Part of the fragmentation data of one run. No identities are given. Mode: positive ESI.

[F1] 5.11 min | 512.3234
strong (>30%): 512.3251
medium (5-30%): 89.0571 219.0991 221.1323 508.8206
weak (<5%): 210.0798 350.1341 315.1523 414.7850 419.8372 159.0995 313.0863 135.0928 301.1346

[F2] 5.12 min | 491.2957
strong (>30%): 253.2743 402.1733 130.0439 281.1794 177.1091 477.1512 246.1432 200.0672 207.0421 197.9900 488.3325 331.1715 437.2407 487.3412

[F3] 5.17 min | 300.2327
strong (>30%): 300.2324 298.2159
medium (5-30%): 159.0682 184.0755 172.0755 185.0808 186.0893 160.0710
weak (<5%): 173.0802 168.0802 199.0948 228.1440

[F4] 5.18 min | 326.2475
strong (>30%): 326.2472 172.0742
medium (5-30%): 324.2313 159.0688 184.0745 198.0912 173.0807 160.0714 199.0976
weak (<5%): 186.0903 225.1125 183.0669 200.1041 168.0848

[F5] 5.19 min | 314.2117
strong (>30%): 314.2103 159.0657 312.1999 175.0606
medium (5-30%): 188.0752 184.0737 186.0863 198.0929 146.0596 172.0744 176.0667 174.0573 183.0617 240.1362

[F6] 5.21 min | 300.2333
strong (>30%): 300.2327 298.2154
medium (5-30%): 159.0684 172.0748 184.0756 185.0822 173.0804
weak (<5%): 186.0878 160.0716 198.0928 168.0812 187.0936 228.1334 200.0976

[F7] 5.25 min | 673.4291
strong (>30%): 673.4286
medium (5-30%): 135.1146 155.0966 163.1281 655.3605 166.0884 213.1018 377.2357 479.2406 385.2632 631.4168 289.1653 307.2816 333.1704

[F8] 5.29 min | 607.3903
strong (>30%): 607.3844 605.4186
medium (5-30%): 173.0853 221.1031 289.1543 329.2245 86.0924 317.1472 133.0921 331.2399 309.0829 166.0883 314.1915
weak (<5%): 287.1093

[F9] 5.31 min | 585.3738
strong (>30%): 585.3722
medium (5-30%): 133.0881 573.5447 262.1240 216.1177
weak (<5%): 177.1047 332.1686 87.0472 400.0527 254.1465 312.1610 377.2106 211.0872 232.1370

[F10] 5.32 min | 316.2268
strong (>30%): 316.2274
medium (5-30%): 159.0650 314.2110 186.0911 175.0594 188.0685 172.0795
weak (<5%): 146.0583 158.0651 245.1133 176.1089 200.1095 162.0551 189.0694

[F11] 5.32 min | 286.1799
strong (>30%): 286.1759 186.0544 175.0598
medium (5-30%): 174.0510 147.0666 188.0679 187.0609 146.0609 184.0634 200.0665 214.0845 178.0938 239.1229 268.1646

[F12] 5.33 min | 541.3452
strong (>30%): 541.3458
medium (5-30%): 89.0627
weak (<5%): 525.2687 133.0847 268.0393 272.1877 538.3360 409.1865 537.4342 272.8928 309.1949 238.1579 377.2230 497.2534

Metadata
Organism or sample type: Pseudomonas aeruginosa
MS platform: microTOF LC
Extract: ethyl acetate/methanol
Genotype: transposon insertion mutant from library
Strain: PA14
Data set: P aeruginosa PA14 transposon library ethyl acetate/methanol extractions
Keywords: proteomics
